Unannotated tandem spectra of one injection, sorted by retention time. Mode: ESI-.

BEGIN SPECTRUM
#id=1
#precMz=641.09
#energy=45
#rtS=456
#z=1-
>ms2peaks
104.24:9390 / 107.97:8521 / 115.12:8032
122.46:9233 / 148.94:8550 / 168.49:7500
180.26:8062 / 181.79:8345 / 227.97:8066
240.15:9189 / 254.58:8062 / 259.01:10000
277.15:7607 / 360.86:8647 / 373.87:9224
427.83:9346 / 487.27:8369
END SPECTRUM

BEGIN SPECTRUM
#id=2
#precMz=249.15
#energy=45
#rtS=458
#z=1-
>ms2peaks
116.59:7266 / 141.48:7939 / 176.95:8008
182.80:10000 / 244.78:7578
END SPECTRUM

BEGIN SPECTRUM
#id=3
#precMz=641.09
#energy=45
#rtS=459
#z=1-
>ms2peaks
102.45:8921 / 104.41:8628 / 119.01:8882
123.23:7593 / 124.79:9727 / 150.76:8188
194.24:10000 / 196.58:9902 / 279.35:8340
366.28:8608 / 555.50:7646
END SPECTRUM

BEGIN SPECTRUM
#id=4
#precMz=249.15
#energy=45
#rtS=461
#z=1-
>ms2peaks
102.30:4204 / 109.44:4324 / 139.43:3708
178.31:4744 / 186.18:3801 / 187.24:3660
199.61:3625 / 211.20:3518 / 229.59:3914
249.15:10000
END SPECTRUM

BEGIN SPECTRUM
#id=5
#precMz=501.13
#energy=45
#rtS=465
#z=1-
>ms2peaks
104.55:2006 / 107.69:1909 / 110.33:2214
110.37:1919 / 116.94:1947 / 146.47:2125
214.35:2081 / 216.63:1959 / 234.36:2170
304.84:2015 / 331.99:2422 / 337.58:2085
501.13:10000
END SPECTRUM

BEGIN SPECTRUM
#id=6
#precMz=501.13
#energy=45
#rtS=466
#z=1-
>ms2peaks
101.94:1971 / 116.01:1814 / 116.34:3062
138.40:2048 / 216.85:2144 / 247.96:2207
316.05:2120 / 359.82:2554 / 382.91:2164
462.33:2274 / 501.13:10000
END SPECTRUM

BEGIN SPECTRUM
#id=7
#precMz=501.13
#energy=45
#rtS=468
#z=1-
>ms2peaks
137.07:1539 / 140.83:1553 / 160.88:1753
170.80:2064 / 177.65:1816 / 181.87:1545
226.88:1537 / 430.13:1707 / 481.66:1564
501.13:10000
END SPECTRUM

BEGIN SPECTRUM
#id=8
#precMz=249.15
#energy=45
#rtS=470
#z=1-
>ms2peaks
119.20:7666 / 122.59:8433 / 133.77:6807
152.87:10000 / 158.99:6875 / 187.47:7803
196.19:8599 / 246.32:7935
END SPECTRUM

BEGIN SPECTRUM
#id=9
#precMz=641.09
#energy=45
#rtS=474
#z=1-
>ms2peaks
126.88:8447 / 129.04:9131 / 134.38:9321
142.50:10000 / 143.98:8257 / 284.52:9849
372.38:9551 / 454.60:8848 / 494.65:8442
542.75:8911 / 621.32:8442
END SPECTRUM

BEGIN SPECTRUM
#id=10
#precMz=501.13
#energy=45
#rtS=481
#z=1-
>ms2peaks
134.35:2522 / 134.57:2927 / 151.23:2646
155.13:2827 / 156.63:2871 / 184.19:2305
191.59:2983 / 197.60:3442 / 215.01:2507
217.90:2517 / 235.28:2764 / 292.65:2715
329.35:2729 / 336.95:2524 / 383.62:2952
451.06:2507 / 493.69:3179 / 501.14:10000
END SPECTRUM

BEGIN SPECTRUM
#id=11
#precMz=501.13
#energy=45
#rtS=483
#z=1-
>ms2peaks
103.86:2012 / 115.04:1953 / 116.66:2064
135.41:1649 / 158.79:1498 / 166.57:1694
172.73:1868 / 207.41:1654 / 210.26:1791
228.23:1956 / 256.12:1659 / 263.20:1907
337.85:1630 / 373.90:1694 / 431.92:1853
501.13:10000
END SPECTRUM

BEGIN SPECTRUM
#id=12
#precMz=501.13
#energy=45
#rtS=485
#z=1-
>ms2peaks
101.35:1895 / 103.69:1406 / 142.81:1555
145.75:1536 / 147.57:1572 / 150.33:1469
264.61:1766 / 274.44:1501 / 355.11:1511
360.48:2072 / 366.20:1417 / 407.70:1709
452.82:1616 / 472.40:1538 / 501.13:10000
END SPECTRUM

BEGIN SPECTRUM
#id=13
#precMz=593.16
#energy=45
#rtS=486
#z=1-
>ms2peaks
118.07:6562 / 138.69:4792 / 158.41:4524
158.83:5537 / 163.35:4810 / 260.75:5308
282.74:4893 / 287.68:5801 / 322.28:5288
356.63:5259 / 409.61:4800 / 445.34:5132
522.89:5732 / 561.31:4878 / 581.47:5376
593.16:10000
END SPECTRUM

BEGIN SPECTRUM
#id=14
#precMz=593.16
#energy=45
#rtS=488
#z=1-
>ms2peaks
115.17:3535 / 120.69:4185 / 120.97:4961
133.95:4087 / 158.32:3818 / 162.23:3945
175.79:4231 / 205.57:3938 / 206.41:3857
226.68:3618 / 230.19:4771 / 252.78:3516
405.25:3740 / 533.32:3887 / 547.71:3682
593.16:10000
END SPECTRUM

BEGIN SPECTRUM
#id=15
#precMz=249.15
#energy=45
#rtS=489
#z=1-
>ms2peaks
104.01:9053 / 108.76:9189 / 110.75:8774
128.92:8125 / 141.16:10000 / 152.10:9883
208.61:8096 / 213.69:9282 / 214.15:9292
216.12:9175
END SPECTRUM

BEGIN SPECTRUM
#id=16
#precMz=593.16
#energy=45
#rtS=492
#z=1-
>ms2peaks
112.65:3455 / 114.49:3262 / 136.37:2625
139.00:2959 / 147.67:3308 / 156.01:3152
185.09:3115 / 206.28:3245 / 253.71:3303
272.37:2737 / 293.65:2798 / 293.85:2688
392.53:2866 / 402.56:2830 / 458.84:3113
535.56:2793 / 593.16:10000
END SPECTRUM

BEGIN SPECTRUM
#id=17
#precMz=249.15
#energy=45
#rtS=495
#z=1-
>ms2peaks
101.56:10000 / 108.43:8750 / 112.45:7827
125.76:8618 / 231.61:8936 / 240.06:8374
END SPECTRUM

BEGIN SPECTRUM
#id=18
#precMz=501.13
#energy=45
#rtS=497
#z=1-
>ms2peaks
105.11:2161 / 106.41:1832 / 111.40:1849
114.47:1766 / 125.03:1953 / 133.36:2612
139.40:1733 / 156.21:2393 / 156.64:1890
165.08:2277 / 211.06:1820 / 218.85:1937
233.40:1654 / 273.49:1754 / 287.92:1986
308.39:1844 / 309.61:2065 / 324.75:1816
335.64:2161 / 342.41:2095 / 370.25:1956
373.02:1748 / 499.49:1914 / 501.13:10000
END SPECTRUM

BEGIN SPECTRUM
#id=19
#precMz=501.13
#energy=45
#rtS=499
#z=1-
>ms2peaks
103.24:1774 / 113.06:1429 / 130.82:1517
136.04:1278 / 143.04:1765 / 222.54:1508
239.69:1377 / 268.84:1353 / 269.96:1473
365.54:1471 / 424.01:1685 / 479.21:1519
501.13:10000
END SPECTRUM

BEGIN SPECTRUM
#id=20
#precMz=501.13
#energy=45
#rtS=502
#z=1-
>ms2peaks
119.19:1890 / 138.58:1902 / 179.82:1674
196.96:2190 / 214.66:2529 / 217.69:1899
222.59:1974 / 222.60:1962 / 263.58:1895
277.99:2109 / 320.03:1685 / 322.61:2114
415.75:2028 / 424.36:2271 / 501.13:10000
END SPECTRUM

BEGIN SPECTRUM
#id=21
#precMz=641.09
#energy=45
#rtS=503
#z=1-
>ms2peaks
107.26:9365 / 108.79:8579 / 111.01:8184
112.63:8745 / 123.66:7651 / 155.09:8057
198.94:8159 / 238.00:7964 / 288.15:10000
289.09:8691 / 302.54:9102 / 341.51:8193
366.37:9272 / 476.72:8779
END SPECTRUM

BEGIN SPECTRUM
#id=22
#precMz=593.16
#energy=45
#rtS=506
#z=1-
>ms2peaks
105.41:3938 / 108.82:3862 / 112.13:3699
117.62:4473 / 120.71:4360 / 131.73:3599
135.04:3420 / 138.06:3716 / 139.99:4258
154.26:3469 / 159.61:3608 / 191.71:3486
192.39:3845 / 219.26:4309 / 226.24:4294
226.83:4170 / 309.51:4392 / 309.60:4121
310.24:3638 / 390.97:4006 / 415.15:4688
462.04:4136 / 593.16:10000
END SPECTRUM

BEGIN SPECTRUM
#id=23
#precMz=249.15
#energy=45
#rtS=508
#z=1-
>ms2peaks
108.98:6538 / 115.29:5449 / 129.62:5762
142.11:6431 / 143.10:6958 / 150.26:5474
160.93:5278 / 161.72:4854 / 174.05:5898
179.42:4888 / 202.52:5518 / 247.09:4824
249.15:10000
END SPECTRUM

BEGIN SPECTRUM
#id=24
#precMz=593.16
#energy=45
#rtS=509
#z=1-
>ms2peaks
110.68:3550 / 111.03:4043 / 138.77:4087
145.58:3574 / 146.28:4043 / 154.89:3203
192.54:3450 / 192.91:3540 / 202.40:3994
228.42:3877 / 233.41:4026 / 242.59:3677
264.04:3337 / 264.19:3376 / 324.86:3579
340.99:3845 / 381.72:4099 / 389.91:3623
435.90:4370 / 593.16:10000
END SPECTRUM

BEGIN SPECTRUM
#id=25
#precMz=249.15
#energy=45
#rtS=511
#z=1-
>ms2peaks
104.85:8555 / 119.69:7808 / 139.07:10000
212.45:9019 / 214.06:8511 / 215.51:8979
217.78:7886 / 238.65:9941
END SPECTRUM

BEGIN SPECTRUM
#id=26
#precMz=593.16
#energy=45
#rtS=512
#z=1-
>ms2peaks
112.34:2142 / 121.16:2384 / 129.70:2406
161.78:2344 / 206.46:2417 / 219.64:2372
273.53:2673 / 282.89:2419 / 326.35:2303
382.02:2379 / 400.66:2216 / 444.08:2573
452.57:2502 / 475.99:2249 / 593.16:10000
END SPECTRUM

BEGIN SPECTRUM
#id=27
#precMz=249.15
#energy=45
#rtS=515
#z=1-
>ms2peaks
104.17:8521 / 125.40:7812 / 140.93:10000
148.09:6655 / 148.83:8291 / 158.22:8130
182.89:8501 / 235.97:7251
END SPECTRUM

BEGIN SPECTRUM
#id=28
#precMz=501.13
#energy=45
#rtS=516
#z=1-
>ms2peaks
134.33:1628 / 148.12:1578 / 155.73:1530
156.98:1663 / 167.35:1731 / 169.72:1603
173.28:1729 / 176.88:1716 / 177.66:2030
186.99:1786 / 278.02:1613 / 289.61:1759
468.06:1947 / 501.13:10000
END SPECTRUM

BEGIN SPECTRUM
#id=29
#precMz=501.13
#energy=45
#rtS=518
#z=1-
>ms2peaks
104.63:1770 / 126.45:1738 / 157.64:1849
180.68:1801 / 237.20:1984 / 260.90:1836
274.26:1870 / 501.13:10000 / 501.22:2081
END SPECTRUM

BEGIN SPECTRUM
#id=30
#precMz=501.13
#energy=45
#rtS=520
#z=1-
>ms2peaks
101.77:1664 / 107.64:1748 / 107.70:1678
108.01:1487 / 108.15:1866 / 109.90:1510
117.96:2000 / 124.80:1923 / 128.59:1608
162.92:1722 / 182.20:1510 / 185.24:1631
235.99:1725 / 335.66:1731 / 420.87:1606
501.13:10000
END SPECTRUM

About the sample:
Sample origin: Hevea guianensis
Instrument: Thermo LTQ XL
Method: negative mode, reversed phase C18
Material: latex
Run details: chromatography: Reversed phase; CERI L-column3 C18 Metal-Free column (100 x 2mm, 2µm)
Data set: Comprehensive lipidomic analysis of six Hevea species and varieties related to latex biosynthesis
